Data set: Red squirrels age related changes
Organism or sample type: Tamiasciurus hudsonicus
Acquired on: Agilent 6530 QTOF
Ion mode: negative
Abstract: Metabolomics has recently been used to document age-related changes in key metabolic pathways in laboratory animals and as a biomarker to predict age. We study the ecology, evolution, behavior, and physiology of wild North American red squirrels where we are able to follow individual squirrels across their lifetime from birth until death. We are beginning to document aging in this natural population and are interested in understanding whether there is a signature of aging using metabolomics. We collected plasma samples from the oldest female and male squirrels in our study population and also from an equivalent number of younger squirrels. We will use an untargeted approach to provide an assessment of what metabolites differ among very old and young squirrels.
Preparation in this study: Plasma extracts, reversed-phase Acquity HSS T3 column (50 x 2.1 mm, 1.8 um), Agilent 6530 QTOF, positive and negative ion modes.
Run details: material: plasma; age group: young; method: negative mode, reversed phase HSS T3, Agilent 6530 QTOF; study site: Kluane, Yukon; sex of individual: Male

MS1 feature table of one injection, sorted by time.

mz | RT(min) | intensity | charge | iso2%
165.895 | 23.73 | 1.6e3 | - | -
337.311 | 23.74 | 2.7e3 | 1 | -
148.928 | 23.74 | 1.8e3 | - | -
763.563 | 23.74 | 1.7e3 | - | -
117.928 | 23.75 | 1.1e3 | - | -
579.443 | 23.75 | 1.0e3 | - | -
510.266 | 23.75 | 1.0e3 | - | -
772.554 | 23.75 | 2.7e3 | 1 | 24
194.925 | 23.75 | 1.8e3 | - | -
363.946 | 23.75 | 1.6e3 | - | -
764.531 | 23.75 | 1.3e3 | - | -
813.537 | 23.76 | 5.9e3 | 1 | 16
881.523 | 23.76 | 2.8e3 | 1 | 23
684.407 | 23.76 | 2.1e3 | 1 | 25
215.956 | 23.76 | 1.5e3 | - | -
949.513 | 23.76 | 1.3e3 | 1 | -
871.507 | 23.76 | 1.1e3 | - | -
943.499 | 23.76 | 1.0e3 | - | -
596.293 | 23.77 | 2.0e3 | - | -
803.514 | 23.77 | 2.0e3 | - | -
459.327 | 23.77 | 1.1e3 | - | -
509.341 | 23.77 | 1.0e3 | - | -
943.507 | 23.77 | 9.9e2 | - | -
173.959 | 23.78 | 5.0e3 | - | -
495.301 | 23.78 | 1.7e3 | - | -
159.946 | 23.78 | 1.6e3 | - | -
906.616 | 23.78 | 1.6e3 | 1 | -
896.585 | 23.78 | 1.3e3 | 1 | 45
171.949 | 23.78 | 1.3e3 | - | -
209.920 | 23.79 | 1.3e3 | - | -
822.533 | 23.80 | 3.0e3 | 1 | 31
348.952 | 23.80 | 2.8e3 | - | -
232.929 | 23.80 | 9.9e2 | - | -
138.895 | 23.80 | 3.0e3 | - | -
755.548 | 23.80 | 2.9e3 | 1 | 39
348.946 | 23.80 | 2.8e3 | - | -
808.524 | 23.80 | 1.3e3 | 1 | 53
888.562 | 23.80 | 1.3e3 | 1 | -
174.868 | 23.80 | 1.2e3 | - | -
136.894 | 23.81 | 5.1e3 | - | -
611.409 | 23.81 | 4.6e3 | 1 | 39
621.437 | 23.81 | 4.4e3 | 1 | 13
750.527 | 23.81 | 3.4e3 | 1 | 40
760.559 | 23.81 | 2.6e3 | 1 | -
378.920 | 23.81 | 1.0e3 | - | -
750.533 | 23.82 | 3.3e3 | 1 | 41
507.274 | 23.82 | 1.3e3 | - | -
619.289 | 23.83 | 6.0e3 | 1 | -
595.289 | 23.83 | 5.5e3 | - | -
226.978 | 23.84 | 1.1e3 | - | -
255.232 | 23.85 | 1.5e3 | - | -
860.521 | 23.85 | 1.1e3 | - | -
869.525 | 23.86 | 3.6e3 | 1 | 19
791.511 | 23.86 | 2.7e3 | 1 | 43
931.509 | 23.86 | 1.2e3 | 1 | -
763.561 | 23.87 | 4.0e3 | 1 | -
607.421 | 23.87 | 1.6e3 | - | -
937.513 | 23.87 | 1.5e3 | - | -
806.553 | 23.87 | 1.3e3 | 1 | -
831.554 | 23.87 | 1.0e3 | 1 | -
798.530 | 23.88 | 3.4e3 | 1 | 17
927.492 | 23.88 | 1.2e3 | 1 | -
753.532 | 23.88 | 1.1e3 | 1 | -
864.548 | 23.88 | 1.1e3 | - | -
831.547 | 23.88 | 1.0e3 | 1 | -
446.376 | 23.89 | 3.9e3 | - | -
363.326 | 23.89 | 1.4e3 | - | -
134.893 | 23.90 | 4.1e3 | - | -
131.945 | 23.92 | 5.8e3 | - | -
119.908 | 23.92 | 5.3e3 | - | -
102.947 | 23.92 | 2.6e3 | - | -
294.182 | 23.92 | 2.5e3 | - | -
110.976 | 23.92 | 1.9e3 | - | -
131.046 | 23.92 | 1.4e3 | - | -
576.473 | 23.92 | 1.1e3 | - | -
125.873 | 23.92 | 1.0e3 | - | -
661.443 | 23.92 | 1.0e3 | 1 | -
203.885 | 23.92 | 1.0e3 | - | -
162.839 | 23.93 | 4.3e3 | - | -
248.961 | 23.93 | 3.6e3 | - | -
134.865 | 23.93 | 2.8e3 | - | -
205.840 | 23.93 | 2.8e3 | - | -
165.895 | 23.93 | 2.4e3 | - | -
170.870 | 23.93 | 2.2e3 | - | -
172.867 | 23.93 | 2.0e3 | - | -
121.905 | 23.93 | 2.0e3 | - | -
164.836 | 23.93 | 1.6e3 | - | -
487.305 | 23.93 | 1.4e3 | 1 | -
661.437 | 23.93 | 1.0e3 | 1 | -
160.842 | 23.94 | 4.2e3 | - | -
207.836 | 23.94 | 2.5e3 | - | -
132.940 | 23.94 | 2.0e3 | - | -
242.943 | 23.94 | 1.7e3 | - | -
215.032 | 23.94 | 1.3e3 | - | -
838.517 | 23.94 | 1.3e3 | 1 | 56
306.917 | 23.94 | 1.2e3 | - | -
126.881 | 23.94 | 1.0e3 | - | -
848.546 | 23.95 | 5.3e3 | 1 | -
565.369 | 23.95 | 3.0e3 | 1 | 36
201.889 | 23.95 | 2.2e3 | - | -
